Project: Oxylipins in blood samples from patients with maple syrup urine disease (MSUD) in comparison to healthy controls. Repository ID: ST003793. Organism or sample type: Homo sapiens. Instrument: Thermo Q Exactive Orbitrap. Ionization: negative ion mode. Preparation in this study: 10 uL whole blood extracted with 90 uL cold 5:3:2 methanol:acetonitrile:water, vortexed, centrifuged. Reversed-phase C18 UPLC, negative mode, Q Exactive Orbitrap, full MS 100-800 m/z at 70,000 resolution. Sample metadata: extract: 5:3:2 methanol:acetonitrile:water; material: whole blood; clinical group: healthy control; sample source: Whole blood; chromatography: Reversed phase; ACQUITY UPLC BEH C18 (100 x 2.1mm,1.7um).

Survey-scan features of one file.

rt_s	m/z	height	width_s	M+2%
291	512.336	6.8e4	2	-
291	548.300	6.6e4	3	-
291	653.302	6.3e4	3	-
291	688.383	6.2e4	7	-
291	718.430	5.7e4	3	-
292	556.317	1.3e5	2	-
292	506.324	1.2e5	2	-
292	257.212	6.7e4	3	-
292	233.154	7.8e4	4	-
293	495.747	1.1e5	4	-
294	394.273	8.3e4	4	-
294	566.311	4.6e5	3	-
294	496.268	2.8e5	3	-
294	527.298	2.6e5	3	-
294	135.084	2.2e5	3	-
294	634.374	1.8e5	6	-
294	552.295	1.4e5	3	-
294	557.320	1.3e5	4	-
294	224.069	8.4e4	3	-
294	135.334	6.3e4	3	-
294	648.376	5.4e4	3	-
294	460.284	3.7e5	3	-
294	592.296	3.6e5	5	-
294	654.310	2.7e5	5	19
294	632.357	2.3e5	3	-
294	612.260	2.2e5	5	-
294	584.356	1.4e5	4	-
294	295.228	1.3e5	3	-
294	650.368	1.3e5	8	-
294	271.228	1.1e5	4	-
294	692.415	1.1e5	6	-
294	202.939	1.0e5	120	-
294	369.301	8.8e4	3	-
294	656.378	8.5e4	6	-
294	588.309	8.5e4	3	-
294	239.165	6.7e4	2	-
294	570.341	6.3e4	4	-
294	669.295	5.3e4	2	-
294	640.375	5.1e4	6	-
294	409.236	5.0e4	3	-
